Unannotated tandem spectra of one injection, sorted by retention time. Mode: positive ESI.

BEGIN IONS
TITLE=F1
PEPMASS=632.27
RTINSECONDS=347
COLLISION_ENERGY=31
264.22 34
271.09 15
327.28 23
329.23 49
341.30 34
360.33 13
375.32 15
381.25 100
383.29 62
429.11 14
447.48 15
502.35 15
513.43 22
517.20 15
543.54 17
556.35 19
557.56 14
567.07 13
571.26 60
571.94 33
573.56 16
581.36 13
585.49 14
587.38 13
588.56 18
599.25 79
600.24 46
601.77 23
603.08 14
609.95 19
612.87 68
613.69 76
614.81 65
615.64 32
621.18 21
632.60 49
END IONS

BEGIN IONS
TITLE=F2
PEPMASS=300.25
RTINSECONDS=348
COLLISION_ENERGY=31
267.06 5
281.24 3
283.07 100
END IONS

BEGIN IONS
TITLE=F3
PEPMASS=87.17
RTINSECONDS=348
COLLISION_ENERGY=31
55.07 100
57.23 8
69.12 76
END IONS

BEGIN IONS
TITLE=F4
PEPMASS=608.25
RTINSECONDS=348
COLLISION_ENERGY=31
285.32 3
286.31 2
308.91 3
339.30 21
340.37 19
547.18 2
549.31 2
557.67 2
558.45 4
559.33 2
561.45 2
571.76 6
572.42 58
574.72 5
575.56 9
576.82 4
577.69 2
589.41 30
590.34 100
591.29 12
END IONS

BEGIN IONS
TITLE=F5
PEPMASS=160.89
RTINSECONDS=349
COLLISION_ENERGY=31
117.04 4
128.16 5
129.03 100
142.11 3
143.04 5
END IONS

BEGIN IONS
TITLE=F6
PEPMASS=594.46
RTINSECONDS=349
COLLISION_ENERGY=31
216.07 7
216.79 10
288.39 10
289.07 48
299.32 2
309.42 10
310.43 6
327.38 3
360.32 8
361.03 18
431.35 3
432.86 22
447.42 3
504.22 4
505.01 12
529.57 3
535.38 8
543.51 7
549.41 4
559.37 5
561.44 61
562.44 10
563.55 4
575.10 5
576.47 35
577.11 100
584.69 2
END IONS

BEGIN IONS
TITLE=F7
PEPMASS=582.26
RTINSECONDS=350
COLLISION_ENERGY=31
295.32 4
301.31 5
302.16 9
311.27 5
325.30 10
327.38 4
338.98 4
375.81 4
395.43 5
423.16 3
436.52 4
453.65 6
455.74 4
467.33 4
469.38 5
481.42 4
496.57 3
507.41 9
511.44 13
520.73 16
521.42 31
525.54 4
535.85 8
537.71 5
538.76 6
541.16 3
547.46 3
549.30 100
550.57 6
551.30 15
553.25 4
558.35 5
563.22 29
564.40 16
565.44 5
566.71 8
END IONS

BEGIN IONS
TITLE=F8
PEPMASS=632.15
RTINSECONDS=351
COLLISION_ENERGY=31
264.30 7
310.29 5
311.29 10
337.25 7
341.20 4
361.23 6
375.38 6
393.25 71
394.42 22
395.31 100
409.53 5
410.67 12
412.16 8
412.79 22
429.23 5
514.36 3
515.36 3
519.16 5
556.99 4
559.33 3
574.67 3
587.46 5
588.61 3
597.58 11
598.80 9
599.48 70
600.57 20
601.55 9
612.80 11
613.60 12
614.72 14
615.49 29
616.68 5
617.58 13
618.71 5
631.77 10
END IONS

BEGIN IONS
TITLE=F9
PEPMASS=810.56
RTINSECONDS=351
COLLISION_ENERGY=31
288.36 24
289.07 100
295.36 6
359.71 6
360.88 51
431.06 5
431.95 13
432.94 53
504.19 25
505.08 48
550.68 3
551.42 13
552.35 13
553.47 8
575.85 6
576.96 34
647.01 2
648.37 13
649.12 19
719.42 2
720.45 11
721.12 16
749.36 5
750.64 3
751.68 2
774.12 3
776.86 2
778.50 3
790.86 2
791.86 8
792.99 96
END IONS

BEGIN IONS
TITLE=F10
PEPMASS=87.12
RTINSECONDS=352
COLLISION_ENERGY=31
55.12 100
57.11 10
69.09 57
END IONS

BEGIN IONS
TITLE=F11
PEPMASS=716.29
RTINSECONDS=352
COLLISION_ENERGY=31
369.46 3
459.33 7
527.39 6
575.40 100
602.84 3
613.55 3
651.32 2
657.22 2
669.12 2
682.87 3
683.59 3
697.58 4
699.47 3
END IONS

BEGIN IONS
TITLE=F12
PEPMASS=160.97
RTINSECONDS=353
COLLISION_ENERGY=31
117.07 3
128.31 6
129.11 100
143.10 4
END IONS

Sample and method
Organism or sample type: Rattus norvegicus
MS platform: Thermo Q Exactive Orbitrap
Method: positive mode, reversed phase C18-PFP
Material: brain tissue
Sample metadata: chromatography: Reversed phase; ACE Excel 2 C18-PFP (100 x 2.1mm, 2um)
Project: Cocaine administration and withdrawal
Accession: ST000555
